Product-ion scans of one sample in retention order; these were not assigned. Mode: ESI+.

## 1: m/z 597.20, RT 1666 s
>30%: m/z 242.36	305.45	354.31	361.49	417.48	540.99	578.89
10-30%: m/z 466.19	483.82	498.66

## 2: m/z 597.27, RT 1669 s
>30%: m/z 298.32	305.54	361.55	417.46	485.00	541.09	578.90	597.12
10-30%: m/z 354.38	498.40

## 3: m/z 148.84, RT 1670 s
>30%: m/z 116.49	134.49	148.88
<10%: m/z 102.58	120.87	132.76

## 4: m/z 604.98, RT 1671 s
>30%: m/z 425.47	492.91	549.00	595.07	604.84
10-30%: m/z 305.62	306.27	369.57	409.71	464.63

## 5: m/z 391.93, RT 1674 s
>30%: m/z 148.90	166.72	260.36	278.67
<10%: m/z 112.46	162.91	166.07	180.51	259.14	277.91

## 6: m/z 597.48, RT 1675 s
>30%: m/z 305.72	354.56	361.65	417.50	466.56	485.10	541.18	578.91
10-30%: m/z 410.38	498.32

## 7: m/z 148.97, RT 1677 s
>30%: m/z 116.54	134.32	148.82
10-30%: m/z 130.25
<10%: m/z 92.82	105.05	117.90	129.24	131.75	133.40

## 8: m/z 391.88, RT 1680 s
>30%: m/z 148.89	166.64	260.32	278.64
<10%: m/z 112.52	162.93	180.60

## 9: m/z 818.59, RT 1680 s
>30%: m/z 520.22	562.41	623.68	671.36	675.07	699.00	746.38	771.02	818.56
10-30%: m/z 549.03

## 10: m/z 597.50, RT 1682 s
>30%: m/z 305.62	354.62	361.52	417.50	498.43	541.24	578.92
10-30%: m/z 249.42	466.78	484.79

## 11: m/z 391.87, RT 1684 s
>30%: m/z 148.88	166.61	260.44	278.63
<10%: m/z 112.52	162.81	180.68	258.58	259.56

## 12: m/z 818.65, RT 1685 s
>30%: m/z 622.47	818.34
10-30%: m/z 482.58	634.92	657.15	690.33	720.23	795.36	799.57	800.63

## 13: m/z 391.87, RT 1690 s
>30%: m/z 148.89	166.64	260.32	278.65
<10%: m/z 112.51	162.97	180.63	258.83	277.86

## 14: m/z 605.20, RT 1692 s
>30%: m/z 425.54	492.92	549.06	594.97
10-30%: m/z 369.64	410.14	418.32
<10%: m/z 362.28	482.87	493.62

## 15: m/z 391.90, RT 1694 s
>30%: m/z 148.90	166.66	278.60
10-30%: m/z 260.36
<10%: m/z 112.60	162.95	258.48	259.46	277.82

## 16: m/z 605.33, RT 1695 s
>30%: m/z 493.13	549.21	594.96
10-30%: m/z 418.31	425.62	482.72
<10%: m/z 306.33	410.17	595.92	605.18

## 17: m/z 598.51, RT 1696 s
>30%: m/z 354.72	361.76	411.14	418.36	485.60	541.46	542.14	579.95
10-30%: m/z 298.52	417.69

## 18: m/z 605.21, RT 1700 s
>30%: m/z 492.98	549.10	594.94
10-30%: m/z 410.05	418.38	425.24
<10%: m/z 369.58	425.88	482.91	595.98

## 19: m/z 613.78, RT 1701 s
>30%: m/z 305.94	418.04	462.83	498.63	575.00	610.72
10-30%: m/z 305.27	386.64	436.97	566.44

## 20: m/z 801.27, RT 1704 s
>30%: m/z 410.50	457.42	671.94	684.70
<10%: m/z 524.42

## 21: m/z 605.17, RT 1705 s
>30%: m/z 493.01	549.07	594.90
10-30%: m/z 362.50	409.97
<10%: m/z 306.37	313.69	369.67	418.33	482.65

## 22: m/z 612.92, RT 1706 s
>30%: m/z 182.66	417.68	498.86
10-30%: m/z 257.40	461.75	462.94	495.40	497.74	502.24	574.00

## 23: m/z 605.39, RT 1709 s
>30%: m/z 492.95	549.21	594.88
10-30%: m/z 409.92	418.41	425.63
<10%: m/z 410.55	482.95	493.72	550.42

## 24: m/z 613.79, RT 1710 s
>30%: m/z 361.62	370.63	418.17	427.74	462.83	498.44	499.86	556.94	574.98	610.84

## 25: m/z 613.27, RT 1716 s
>30%: m/z 193.38	342.52	361.46	417.92	436.69	462.83	498.71	574.96
10-30%: m/z 575.59	611.07

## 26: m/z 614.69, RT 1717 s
>30%: m/z 418.37	456.77	463.06	498.60	568.87
10-30%: m/z 315.04	390.83	434.20	575.06	610.93

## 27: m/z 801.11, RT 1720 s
>30%: m/z 545.37	669.93	671.16	726.99	741.71	759.22	782.08	799.26	800.99

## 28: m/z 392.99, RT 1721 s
>30%: m/z 148.86	149.84	166.68	167.68	278.70	279.70
10-30%: m/z 150.80	259.76	261.44	280.67

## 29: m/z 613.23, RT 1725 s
>30%: m/z 193.57	360.69	384.65	417.73	462.88	480.65	574.99
10-30%: m/z 357.90	566.93	612.98

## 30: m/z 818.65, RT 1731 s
>30%: m/z 298.59	402.99	569.26	669.98	764.06	787.29	795.59	799.93
10-30%: m/z 522.69	676.76

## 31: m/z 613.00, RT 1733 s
>30%: m/z 386.55	417.09	462.85	498.50	574.91
10-30%: m/z 193.33	357.75	461.83	480.77	496.82

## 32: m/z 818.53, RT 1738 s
>30%: m/z 243.79	446.84	567.36	622.42	629.53	693.44	696.92	757.26	801.06	802.04

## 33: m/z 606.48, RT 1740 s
>30%: m/z 493.46	549.55
10-30%: m/z 550.23	594.95	596.01
<10%: m/z 363.31	410.39	418.66	437.20	596.77

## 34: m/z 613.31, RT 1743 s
>30%: m/z 417.70	462.68	575.04	610.86
10-30%: m/z 193.75	306.25	357.65	361.62	436.69	610.00

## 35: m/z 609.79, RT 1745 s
>30%: m/z 317.63	354.65	370.43
10-30%: m/z 268.91	284.63	496.73	553.08	593.81	602.74	604.95

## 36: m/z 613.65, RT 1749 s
>30%: m/z 202.12	356.43	463.00	498.60	500.50	556.73	574.82	575.83	610.62
10-30%: m/z 387.31

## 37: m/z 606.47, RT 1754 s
>30%: m/z 493.36	549.60
10-30%: m/z 550.25	595.01
<10%: m/z 410.45	418.13	418.85	494.14	548.98	596.09

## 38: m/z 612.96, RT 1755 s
>30%: m/z 286.71	354.94	356.80	417.08	417.97	462.86	498.60	555.95	575.01
10-30%: m/z 357.76

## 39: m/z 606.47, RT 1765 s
>30%: m/z 493.33	549.52
10-30%: m/z 550.19
<10%: m/z 362.45	410.29	418.69	494.11	594.90	595.98	596.94

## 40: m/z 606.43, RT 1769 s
>30%: m/z 493.61	549.70
10-30%: m/z 410.35	594.92
<10%: m/z 362.75	418.39	419.23	492.97	595.94	596.98

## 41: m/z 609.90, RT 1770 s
>30%: m/z 354.60	553.21
10-30%: m/z 278.75	414.53	549.89	591.02	596.92
<10%: m/z 238.62	287.03	544.35

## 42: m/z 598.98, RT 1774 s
>30%: m/z 354.74	542.12
10-30%: m/z 298.42	299.60	355.54	411.14	468.70	485.82	486.62	580.86

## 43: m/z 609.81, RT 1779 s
>30%: m/z 266.62	284.67	298.15	354.64	370.55	609.76
10-30%: m/z 280.85	366.95	413.96	552.81

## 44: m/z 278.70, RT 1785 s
>30%: m/z 148.92	166.61
10-30%: m/z 204.49
<10%: m/z 234.61	253.35	259.79	271.41	278.81

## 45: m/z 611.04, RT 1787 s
>30%: m/z 298.34	354.74	355.79	564.80	610.84
10-30%: m/z 284.85	372.31	400.86	575.36	609.50

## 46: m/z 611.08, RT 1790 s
>30%: m/z 354.90	355.78
10-30%: m/z 354.21	371.58	416.60	499.04	596.53
<10%: m/z 239.31	266.74	373.63

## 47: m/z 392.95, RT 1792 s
>30%: m/z 148.93	149.94	166.68	278.70	279.65
10-30%: m/z 167.77	260.64	261.62	280.57
<10%: m/z 168.73

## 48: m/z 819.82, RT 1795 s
>30%: m/z 584.99	744.53
10-30%: m/z 462.92	539.06	653.98	682.73	801.51
<10%: m/z 656.07	730.45	802.21

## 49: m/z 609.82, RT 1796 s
>30%: m/z 354.76
10-30%: m/z 266.32	266.92	370.39	386.64	413.74	414.95	553.14
<10%: m/z 264.71	284.26

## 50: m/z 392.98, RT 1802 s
>30%: m/z 148.91	149.92	166.68	278.66	279.65
10-30%: m/z 150.89	167.62	260.43	261.44	280.72

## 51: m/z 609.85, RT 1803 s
>30%: m/z 354.74	553.04
10-30%: m/z 284.50	350.94	358.36	386.20	421.66	429.38	497.54	552.22

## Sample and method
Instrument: LCQ Advantage
Preparation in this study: Culture extracts fractionated into seven fractions (A-G), each run in triplicate; LC-MS/MS on an LCQ Advantage ion trap.
Run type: medium control
Treatment: taurolithocholic acid (TLCA)
Study: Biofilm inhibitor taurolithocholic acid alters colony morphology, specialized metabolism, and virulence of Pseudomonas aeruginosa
